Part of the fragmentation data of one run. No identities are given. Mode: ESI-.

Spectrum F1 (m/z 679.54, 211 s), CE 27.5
strong (>30%): 652.63
medium (5-30%): 516.80 635.24 644.67 647.83 649.21 653.70 660.26
weak (<5%): 511.26 609.09

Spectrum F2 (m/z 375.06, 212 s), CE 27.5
strong (>30%): 243.11
medium (5-30%): 331.07

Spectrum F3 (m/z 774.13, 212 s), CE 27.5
strong (>30%): 758.54
medium (5-30%): 725.96 754.28 759.38 760.60 763.04
weak (<5%): 755.18

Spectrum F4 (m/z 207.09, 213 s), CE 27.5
strong (>30%): 96.89 163.06 191.98
medium (5-30%): 78.87 98.04 99.10 120.01 134.47 136.05 137.08 138.14 161.61 164.03 166.94 176.07 177.10 179.20 188.06 189.02 190.15 192.86 198.17
weak (<5%): 80.84 109.20 120.98 133.07 144.97 162.25

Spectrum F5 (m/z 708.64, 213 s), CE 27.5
strong (>30%): 684.49 693.60
medium (5-30%): 487.23 669.66 678.25 678.89 691.12
weak (<5%): 573.95 685.45

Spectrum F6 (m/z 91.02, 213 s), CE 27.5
strong (>30%): 90.99
medium (5-30%): 58.93 70.99
weak (<5%): 89.00

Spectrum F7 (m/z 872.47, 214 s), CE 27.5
strong (>30%): 790.62 828.25 829.01 842.12 848.63 853.64 854.60 855.37 857.24 860.69 862.98
medium (5-30%): 761.83 779.86 785.83 791.49 797.24 798.11 799.25 800.16 806.15 808.93 815.50 822.60 833.94 847.75 849.61 858.16 861.46

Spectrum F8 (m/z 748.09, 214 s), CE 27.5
strong (>30%): 703.66 714.35 732.68
medium (5-30%): 667.12 688.95 692.29 698.87 708.73 710.24 711.15 715.11 731.96 736.80
weak (<5%): 721.61 728.28 737.50

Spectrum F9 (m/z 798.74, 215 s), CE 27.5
strong (>30%): 754.19 765.36
medium (5-30%): 708.53 754.91 760.77 775.62 783.21 787.72
weak (<5%): 749.74 776.38

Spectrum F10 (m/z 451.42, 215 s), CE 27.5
strong (>30%): 225.17 433.33
medium (5-30%): 226.22 367.30 434.47

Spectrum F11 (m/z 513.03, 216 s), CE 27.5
strong (>30%): 451.44
medium (5-30%): 468.23 494.24
weak (<5%): 395.99 469.29 470.33 496.43

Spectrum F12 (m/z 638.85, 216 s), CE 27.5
strong (>30%): 516.74 603.08 603.72 611.92 626.35
medium (5-30%): 185.13 472.27 517.79 599.58 612.77 617.89 622.86 627.05 628.97 630.01
weak (<5%): 526.94

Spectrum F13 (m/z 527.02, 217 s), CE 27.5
strong (>30%): 442.74 451.34 482.69 483.35 492.48 508.17 509.30 510.24 526.75
medium (5-30%): 232.11 248.04 258.06 259.10 301.39 302.38 303.22 346.40 364.02 397.45 398.23 406.10 407.95 414.32 453.28 484.40 494.94 496.01 497.36

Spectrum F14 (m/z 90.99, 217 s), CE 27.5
strong (>30%): 90.92
medium (5-30%): 59.00 70.96
weak (<5%): 88.94

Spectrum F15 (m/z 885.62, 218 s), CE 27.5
strong (>30%): 774.42 775.15

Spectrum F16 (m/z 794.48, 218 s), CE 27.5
strong (>30%): 785.44 786.12
medium (5-30%): 742.38 776.57 777.38
weak (<5%): 743.50

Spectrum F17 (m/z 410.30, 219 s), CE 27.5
strong (>30%): 263.14 281.16 392.21
medium (5-30%): 128.03 219.13 264.14 282.20 329.08 348.15 393.27
weak (<5%): 220.15 366.25

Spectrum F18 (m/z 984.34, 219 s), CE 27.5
strong (>30%): 909.66 966.72
medium (5-30%): 828.35 855.10 860.99 900.62 918.17 938.35 967.67 971.93
weak (<5%): 910.56 927.00

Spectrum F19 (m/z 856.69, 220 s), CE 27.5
strong (>30%): 797.12
medium (5-30%): 717.16 746.42 792.91 801.47 802.18 839.62 843.06 844.28

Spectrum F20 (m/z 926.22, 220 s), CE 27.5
strong (>30%): 853.58 908.72 917.47 918.08
medium (5-30%): 410.58 492.32 542.13 641.26 699.31 755.82 798.06 798.89 811.36 813.34 814.20 828.46 834.21 881.15 881.76 882.72 890.58 891.34 894.21 894.95 899.23 907.45 912.67 918.74

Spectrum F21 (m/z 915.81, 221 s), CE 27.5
strong (>30%): 906.55 907.21
medium (5-30%): 897.69 898.76 908.09

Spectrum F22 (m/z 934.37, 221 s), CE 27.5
strong (>30%): 710.10
medium (5-30%): 591.25 674.55 681.56 682.56 701.15 709.06 711.18 758.52 767.35 833.71 924.78
weak (<5%): 539.35 637.35 646.01 915.73

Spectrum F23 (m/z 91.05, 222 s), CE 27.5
strong (>30%): 90.88
medium (5-30%): 70.93
weak (<5%): 59.04 88.95

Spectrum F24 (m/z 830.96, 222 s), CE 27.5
strong (>30%): 771.17 775.47 797.44
medium (5-30%): 708.51 741.89 742.56 766.09 766.91 776.34 792.90
weak (<5%): 762.45 786.00 807.90

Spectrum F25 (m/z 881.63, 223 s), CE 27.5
strong (>30%): 821.88 826.29 848.04
medium (5-30%): 708.56 766.24 792.60 793.26 843.43 848.87 868.08

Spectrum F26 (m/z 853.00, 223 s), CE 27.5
strong (>30%): 819.45 820.06
medium (5-30%): 708.26 764.26 775.54 793.27 797.88 810.40 814.83 815.46
weak (<5%): 767.21

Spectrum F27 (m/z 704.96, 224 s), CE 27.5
strong (>30%): 678.29
medium (5-30%): 472.31 516.62 651.83 660.96 674.95 679.07 679.94
weak (<5%): 462.14 652.52

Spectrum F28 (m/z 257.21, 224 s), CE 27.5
strong (>30%): 195.12 239.12
medium (5-30%): 196.05 240.21

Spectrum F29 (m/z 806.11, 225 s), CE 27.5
strong (>30%): 790.50
medium (5-30%): 786.35 791.39
weak (<5%): 794.71

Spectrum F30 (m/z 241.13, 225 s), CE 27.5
strong (>30%): 197.99
medium (5-30%): 198.98

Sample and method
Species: Rattus norvegicus
Acquired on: Thermo Q Exactive Orbitrap
Run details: material: brain tissue; method: negative mode, reversed phase C18-PFP; chromatography: Reversed phase; ACE Excel 2 C18-PFP (100 x 2.1mm, 2um)
Data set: Cocaine administration and withdrawal
